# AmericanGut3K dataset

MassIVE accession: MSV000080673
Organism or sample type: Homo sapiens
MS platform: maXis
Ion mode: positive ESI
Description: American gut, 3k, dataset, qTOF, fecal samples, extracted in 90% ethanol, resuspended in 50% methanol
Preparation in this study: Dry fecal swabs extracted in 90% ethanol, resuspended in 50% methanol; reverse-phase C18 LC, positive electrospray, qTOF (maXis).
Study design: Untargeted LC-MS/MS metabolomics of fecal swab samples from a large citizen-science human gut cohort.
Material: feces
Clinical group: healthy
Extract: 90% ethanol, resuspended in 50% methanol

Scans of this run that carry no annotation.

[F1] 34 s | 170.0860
Product m/z: 166.966 159.020 153.038 152.070 142.088 135.065 134.059 126.071 100.074 84.082
Relative: 9 8 7 100 9 17 60 5 5 12

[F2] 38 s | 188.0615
Product m/z: 172.134 163.966 159.008 152.107 152.033 146.965 145.933 128.021 124.966 122.973 118.090 117.951 116.986 113.964 105.936 90.949 82.031
Relative: 39 54 30 39 36 46 75 56 39 38 100 41 44 85 39 36 56

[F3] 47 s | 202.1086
Product m/z: 202.107 186.076 182.985 177.981 165.020 162.075 158.114 157.117 156.100 153.049 132.026 128.069 121.056 105.070 90.058 86.094 84.959 83.051
Relative: 100 9 9 9 9 10 8 9 14 10 11 55 10 8 8 24 10 10

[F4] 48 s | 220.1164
Product m/z: 220.118 208.958 208.036 196.943 193.177 179.065 178.125 175.112 156.005 149.069 149.040 148.059 147.053 137.046 122.055 116.981
Relative: 100 6 7 8 5 7 8 8 9 7 8 20 9 7 6 6

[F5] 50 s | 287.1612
Product m/z: 287.161 252.081 243.169 241.153 227.004 198.045 197.096 179.030 170.984 161.127 152.055 144.103 142.084 142.030 139.086 128.064 108.047 99.047
Relative: 100 17 26 36 11 10 17 12 11 20 10 15 12 11 9 11 9 13

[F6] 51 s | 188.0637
Product m/z: 181.951 179.049 170.078 152.985 134.889 113.961 111.843 90.946 84.048
Relative: 69 100 78 67 89 92 69 89 89

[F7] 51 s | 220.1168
Product m/z: 220.118 202.111 201.081 197.031 188.010 185.084 184.047 176.991 174.115 174.077 160.058 159.022 158.061 149.068 148.063 146.970 138.091 101.025
Relative: 100 7 6 4 5 4 5 4 6 4 6 6 4 6 15 4 3 4

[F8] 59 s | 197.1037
Product m/z: 197.100 194.075 169.082 152.073 151.950 136.933 115.004 101.057 96.045 83.052
Relative: 39 10 16 15 12 13 11 23 100 22

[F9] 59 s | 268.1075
Product m/z: 266.119 253.086 196.178 182.074 177.948 165.066 138.050 138.021 137.069 137.045 136.063 119.035
Relative: 6 3 4 5 7 3 4 6 5 31 100 3

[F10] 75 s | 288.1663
Product m/z: 288.168 279.080 269.115 241.154 241.119 225.112 224.069 211.111 197.095 196.078 168.054 156.977 144.106 137.014 127.031 123.052 100.047 99.048
Relative: 81 32 88 100 62 31 32 89 46 38 30 32 65 35 60 49 29 33

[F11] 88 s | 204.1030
Product m/z: 204.103 195.079 193.048 187.105 186.083 184.035 181.048 180.108 176.982 172.048 163.007 158.159 158.100 157.136 141.084 141.006 132.103 86.093
Relative: 100 5 6 5 5 9 6 7 4 5 7 4 13 13 6 7 24 5

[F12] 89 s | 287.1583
Product m/z: 287.161 270.099 260.096 257.132 242.157 241.155 222.092 206.025 196.095 183.112 161.131 145.106 144.101 143.117 127.037 124.093 99.043 98.057
Relative: 100 2 5 4 4 28 4 2 4 2 7 7 19 2 9 3 2 2

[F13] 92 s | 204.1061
Product m/z: 178.002 174.998 165.038 158.096 157.086 153.055 143.951 135.946 134.987 132.101 132.087 126.969 115.979 84.961
Relative: 49 91 62 40 42 69 36 38 49 100 53 62 44 62

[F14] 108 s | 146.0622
Product m/z: 146.061 133.978 129.130 129.030 128.049 126.954 118.066 104.050 81.071
Relative: 100 9 10 5 22 11 17 7 7

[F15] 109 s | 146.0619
Product m/z: 146.059 134.044 128.952 128.049 104.044
Relative: 100 6 6 19 14

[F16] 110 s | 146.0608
Product m/z: 146.061 128.958 128.049 104.053 103.050 101.868 93.013 84.960
Relative: 100 10 33 12 5 8 9 8

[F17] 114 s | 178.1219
Product m/z: 178.122 153.957 135.949 132.959 132.006 127.029 119.047 95.076
Relative: 100 5 8 5 6 12 14 4

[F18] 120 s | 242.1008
Product m/z: 242.101 225.123 224.088 224.063 217.039 201.014 181.096 169.029 167.079 161.079 153.978 153.051 151.094 147.045 126.090 110.074 100.109 99.047
Relative: 100 3 6 4 4 3 3 3 2 4 3 3 4 3 2 2 2 2

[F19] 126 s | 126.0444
Product m/z: 126.045 120.953 116.001 113.036 108.951 104.032 100.992 99.048 98.017 84.964 74.977
Relative: 100 5 5 7 6 7 5 8 7 11 5

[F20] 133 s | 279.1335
Product m/z: 279.132 277.126 269.075 262.089 260.122 259.114 254.014 251.085 233.062 230.110 204.125 203.093 191.091 188.108 143.106 136.075 125.058 116.071
Relative: 100 69 10 10 31 38 11 20 14 10 10 12 11 10 12 68 9 98

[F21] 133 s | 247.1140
Product m/z: 247.113 231.105 228.082 215.099 202.110 202.088 198.051 193.081 193.035 176.095 164.105 164.077 158.059 132.078 124.084 121.062 85.028 75.012
Relative: 100 7 9 12 7 13 7 10 7 7 9 11 7 11 17 7 8 10

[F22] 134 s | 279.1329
Product m/z: 279.136 277.126 262.128 261.122 260.120 259.115 217.018 198.079 183.052 179.059 143.074 138.961 136.079 123.062 117.085 117.059 116.070 84.082
Relative: 100 42 15 22 38 37 10 13 10 13 10 10 88 11 12 13 44 18

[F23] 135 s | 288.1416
Product m/z: 286.180 278.846 277.092 269.155 267.284 267.067 242.100 228.093 203.061 202.109 181.047 176.107 144.104 130.047 126.054 125.061 101.062 76.042
Relative: 62 58 56 87 62 58 75 56 65 100 65 63 85 75 65 62 60 85

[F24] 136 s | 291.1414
Product m/z: 291.138 289.173 289.086 284.096 278.271 273.120 273.098 255.238 245.152 239.165 231.165 219.117 204.075 147.082 136.074 133.087 101.055 100.078
Relative: 71 100 26 8 9 11 8 8 9 8 10 13 9 8 9 14 11 8

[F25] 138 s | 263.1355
Product m/z: 263.135 261.132 143.140 113.062 86.099
Relative: 26 100 1 2 1

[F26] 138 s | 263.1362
Product m/z: 263.137 261.132
Relative: 29 100

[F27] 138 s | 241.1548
Product m/z: 239.150 223.105 222.123 196.127 195.116 179.115 178.115 177.110 153.102 152.096 141.072 135.092 134.090 133.086 107.072 91.065 90.064 89.060
Relative: 17 3 3 8 3 4 21 11 3 4 3 3 54 59 11 13 38 100

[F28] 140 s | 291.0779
Product m/z: 291.081 289.087 285.122 273.119 272.102 263.056 249.049 247.058 221.069 195.056 188.081 184.083 177.047 172.073 159.035 156.107 133.018 114.053
Relative: 98 100 7 14 10 7 12 8 19 12 12 12 8 6 10 6 17 8

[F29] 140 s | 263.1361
Product m/z: 263.136 261.186 261.131 239.154 218.080 133.945 131.076 76.914
Relative: 32 1 100 1 1 1 1 1

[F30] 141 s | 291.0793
Product m/z: 289.128 289.091 280.925 250.084 246.942 245.131 239.185 233.082 231.083 202.086 200.098 196.932 172.113 163.080 161.057 107.071 101.093 89.079
Relative: 9 100 6 4 6 9 4 4 14 5 6 4 4 4 4 4 5 4

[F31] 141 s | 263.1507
Product m/z: 261.133 254.130 246.091 234.111 232.262 231.075 218.092 217.097 208.048 200.072 188.076 152.055 150.080 149.115 148.069 146.063 98.093 87.044
Relative: 100 5 4 4 5 5 4 4 5 5 5 5 5 4 4 5 4 30

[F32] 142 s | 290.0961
Product m/z: 290.099 288.105 274.135 272.090 271.145 250.045 231.078 202.082 188.071 187.026 184.107 172.069 165.053 154.089 148.055 114.071 112.035 96.044
Relative: 100 26 27 23 28 23 50 22 25 22 23 21 45 23 21 23 21 24

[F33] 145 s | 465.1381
Product m/z: 465.136 462.203 451.197 435.214 428.669 416.270 304.050 303.114 283.108 245.104 236.090 215.115 195.062 191.037 173.006 152.070 136.034 134.084
Relative: 100 5 3 3 3 3 3 5 3 4 3 4 4 3 3 3 3 4

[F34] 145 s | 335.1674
Product m/z: 335.167 333.180 333.118 325.108 319.120 317.085 315.119 301.100 290.141 276.139 275.107 217.118 202.092 193.100 176.088 143.068 124.074 104.052
Relative: 100 11 56 13 14 14 11 11 11 20 11 15 15 11 13 10 11 10

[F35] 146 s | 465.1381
Product m/z: 465.138 463.192 449.178 447.157 393.070 385.145 294.029 291.064 283.178 283.119 265.118 232.993 210.080 196.095 195.060 175.092 156.077 125.003
Relative: 100 3 3 4 3 4 3 3 5 6 3 3 3 3 3 4 4 3

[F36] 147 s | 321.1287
Product m/z: 321.132 319.136 261.131
Relative: 16 100 6

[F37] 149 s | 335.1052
Product m/z: 335.109 333.116 305.154 277.093 276.113 275.113 265.100 251.080 247.093 233.070 221.068 207.057 203.057 189.046 177.044 163.025 145.019 85.029
Relative: 39 100 1 3 1 14 2 3 2 4 1 3 1 1 1 1 1 2

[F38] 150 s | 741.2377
Product m/z: 741.239 739.247 713.259 598.151 569.156 398.963 397.074 370.091 355.067 279.141 242.019 226.027 214.025 210.005 201.028 200.028 199.015 183.020
Relative: 100 7 6 3 13 3 6 5 4 6 3 3 3 3 6 4 3 3

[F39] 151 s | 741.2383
Product m/z: 741.240 739.239 649.216 605.181 592.841 569.158 464.143 398.087 397.081 352.076 336.049 320.062 295.067 261.026 256.033 240.062 200.026 183.022
Relative: 100 11 5 8 6 13 8 11 5 6 7 5 6 8 8 5 7 10

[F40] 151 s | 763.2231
Product m/z: 763.228 692.317 657.168 605.189 358.161 331.118 323.023 318.000 317.046 299.059 283.063 267.104 222.015 219.999 215.199 176.084 136.077 113.061
Relative: 100 10 11 13 10 11 14 10 13 10 9 10 9 10 10 10 10 9

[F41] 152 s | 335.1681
Product m/z: 335.168 333.116 318.178 317.177 303.141 281.155 281.123 275.107 255.173 255.145 247.124 234.126 233.075 219.142 200.071 197.124 165.067 147.067
Relative: 100 36 4 5 6 3 3 5 4 4 2 3 3 2 3 3 2 3

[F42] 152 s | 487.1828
Product m/z: 487.182 453.172 423.229 422.194 409.180 394.211 393.211 389.191 310.092 283.061 277.100 254.057 250.136 248.106 244.159 213.132 162.138 129.071
Relative: 60 8 15 9 19 25 100 10 8 10 9 9 10 9 11 10 8 10

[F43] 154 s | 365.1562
Product m/z: 365.158 363.163 349.137 337.183 330.150 319.138 273.072 262.759 233.070 189.048 183.083 182.081 163.093 163.026 160.978 140.067 133.093 103.063
Relative: 100 82 1 2 2 4 1 1 4 2 2 2 1 2 1 2 1 1

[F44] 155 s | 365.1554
Product m/z: 365.157 363.163 363.100 306.161 305.159 293.785 277.098 251.081 233.069 217.080 189.046 183.077 182.083 181.004 176.114 119.030 104.937
Relative: 89 100 1 2 9 1 1 3 1 1 1 1 2 1 1 1 1

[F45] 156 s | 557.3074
Product m/z: 557.304 365.150 328.205 327.201 232.117 231.112 225.115 215.092 214.087 188.069 183.081 180.098 168.081 159.099 158.097 156.081 133.086 89.060
Relative: 3 3 6 33 13 100 1 2 18 3 2 2 6 5 27 2 3 3

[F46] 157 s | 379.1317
Product m/z: 379.133 377.141 337.993 321.118 320.140 319.139 291.112 277.098 265.097 251.082 247.087 214.913 207.056 203.060 189.044 172.075 159.033 136.073
Relative: 90 100 2 2 3 23 2 12 2 5 2 2 4 2 6 2 2 3

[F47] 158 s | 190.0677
Product m/z: 190.067 176.981 171.098 171.025 168.053 165.983 163.026 161.065 148.057 139.054 126.043 120.063 120.013 114.948 113.959 95.052
Relative: 100 3 3 3 12 3 7 25 4 25 11 2 3 2 4 3

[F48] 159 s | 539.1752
Product m/z: 539.174 537.188 526.287 449.116 439.238 437.235 420.212 419.227 375.204 370.085 335.080 261.149 255.074 234.055 227.115 142.942 133.087 86.096
Relative: 100 4 3 3 3 4 3 14 4 3 3 3 3 3 3 3 3 3

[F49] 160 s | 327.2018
Product m/z: 327.200 325.186 299.089 219.105 217.080 210.108 202.936 201.128 195.122 178.117 177.116 161.104 147.116 134.095 133.084 116.072 97.071 89.060
Relative: 78 22 10 10 8 13 8 8 8 14 41 10 8 9 45 12 8 100

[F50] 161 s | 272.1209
Product m/z: 261.088 257.787 238.116 235.141 230.076 228.940 226.092 207.034 199.061 192.110 183.075 166.091 141.064 133.109 125.022 107.050 101.062 83.049
Relative: 70 48 38 38 48 59 39 49 38 41 39 100 42 51 38 59 46 39

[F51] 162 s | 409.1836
Product m/z: 409.183 407.189 407.131 391.156 379.140 373.264 329.163 301.140 287.103 280.013 251.081 245.171 240.101 207.059 205.092 199.106 198.100 128.090
Relative: 100 52 2 1 1 1 1 1 1 1 1 1 1 1 2 1 1 1

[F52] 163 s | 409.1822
Product m/z: 409.183 407.189 406.990 391.135 365.147 350.211 350.186 349.185 334.146 322.061 321.123 285.263 249.227 228.108 208.059 172.086 163.054 133.088
Relative: 100 63 1 1 1 1 1 4 1 1 1 1 1 1 1 1 1 1

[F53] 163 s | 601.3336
Product m/z: 372.230 371.227 232.115 231.114 215.088 214.086 189.069 188.069 177.112 170.097 168.080 159.097 158.097 156.083 154.068 144.081 133.084 89.061
Relative: 11 60 18 100 6 23 3 5 3 3 7 5 31 3 3 4 3 3

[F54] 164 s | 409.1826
Product m/z: 409.187 407.189 350.185 349.184
Relative: 14 100 2 10

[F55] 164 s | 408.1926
Product m/z: 408.192 350.186 349.183
Relative: 100 10 51

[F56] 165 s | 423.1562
Product m/z: 423.159 421.169 366.149 364.173 363.162 337.090 324.154 321.110 317.117 291.112 277.098 251.084 233.070 207.053 205.049 189.042 145.017 136.077
Relative: 100 93 2 3 14 3 3 2 2 2 3 3 10 6 2 3 3 2

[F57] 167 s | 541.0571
Product m/z: 539.264 539.220 538.180 273.026 272.035 271.120 271.032 158.009 157.015 156.011 155.986 116.028 108.045
Relative: 1 1 1 6 10 1 100 3 3 39 1 1 2

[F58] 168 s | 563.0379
Product m/z: 561.335 560.228 549.270 494.256 352.136 311.029 301.116 295.151 295.007 294.146 294.019 293.014 292.971 271.033 227.103 215.145 156.013 128.067
Relative: 6 8 7 6 6 5 5 6 9 8 9 100 5 13 9 5 13 6

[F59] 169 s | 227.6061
Product m/z: 225.066 208.060 207.054 206.095 205.091 189.044 183.078 181.037 174.075 163.028 161.065 152.056 148.058 147.005 145.016 139.053 126.044 89.060
Relative: 3 3 43 3 100 28 62 10 5 25 42 6 5 3 19 15 10 4

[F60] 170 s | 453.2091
Product m/z: 453.210 451.215 394.211 393.209
Relative: 54 100 1 13

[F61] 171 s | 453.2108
Product m/z: 453.214 451.215 394.213 393.210
Relative: 12 100 2 12

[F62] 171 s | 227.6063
Product m/z: 225.063 208.058 207.089 207.055 206.096 205.092 196.090 189.045 183.079 181.036 174.074 171.036 163.028 161.065 152.060 145.016 139.051 110.070
Relative: 7 5 6 33 8 100 7 31 43 5 5 4 16 49 9 19 16 4

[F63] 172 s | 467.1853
Product m/z: 467.188 465.195 452.171 433.149 408.192 407.189 379.167 371.064 365.156 350.183 349.183 335.125 251.082 233.072 218.201 207.052 203.061 178.097
Relative: 66 100 2 1 2 23 1 2 2 3 3 1 3 3 2 2 2 1

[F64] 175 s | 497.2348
Product m/z: 497.236 495.242 494.213 459.275 451.219 416.462 413.070 409.176 407.188 365.185 363.173 305.163 258.111 249.117 216.106 187.104 181.041 117.069
Relative: 100 33 2 1 1 1 1 1 1 1 1 1 1 1 1 1 1 1

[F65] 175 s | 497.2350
Product m/z: 497.236 495.240 495.115 495.065 473.108 422.750 365.175 354.405 318.074 278.099 268.133 264.102 262.135 249.115 229.904 188.074 176.124 111.047
Relative: 100 23 1 1 1 1 2 1 1 1 1 1 1 1 1 1 1 1

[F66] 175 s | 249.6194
Product m/z: 233.071 227.104 225.065 207.055 205.091 196.084 189.042 183.078 181.042 174.072 163.028 161.065 145.017 139.053
Relative: 37 100 11 47 41 5 34 25 6 8 23 27 23 11

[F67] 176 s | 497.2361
Product m/z: 497.236 495.241 438.239 437.236
Relative: 41 100 2 12

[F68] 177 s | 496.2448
Product m/z: 496.245 438.239 437.236
Relative: 100 10 52

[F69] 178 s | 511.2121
Product m/z: 511.212 509.221 509.148 492.264 491.263 460.290 452.223 451.214 443.238 421.123 409.167 395.214 393.211 265.114 207.056 160.075
Relative: 38 100 1 3 6 2 2 15 1 1 1 1 2 1 2 1

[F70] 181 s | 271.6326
Product m/z: 259.083 251.080 249.118 240.113 233.070 227.106 218.099 207.053 205.092 196.088 189.042 183.078 181.038 174.073 163.028 161.067 145.018 139.051
Relative: 7 55 100 11 47 38 19 38 26 15 26 15 7 13 25 19 15 8

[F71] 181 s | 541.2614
Product m/z: 541.262 539.268 482.266 481.263
Relative: 64 100 2 10

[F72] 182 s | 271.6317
Product m/z: 251.080 249.118 240.114 234.074 233.071 227.105 218.100 207.055 205.090 196.086 189.043 183.078 174.073 163.030 161.065 152.061 145.017 139.054
Relative: 38 100 8 7 30 39 10 38 23 10 32 21 11 13 19 9 21 11

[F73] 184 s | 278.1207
Product m/z: 278.120 251.077 248.094 233.086 227.111 205.094 196.086 193.137 183.077 177.060 174.060 163.027 159.031 152.061 146.040 138.034 122.061 120.078
Relative: 100 9 10 9 8 11 18 8 10 11 9 9 10 10 10 9 9 13

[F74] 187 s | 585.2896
Product m/z: 585.291 583.295 526.291 525.288
Relative: 21 100 3 11
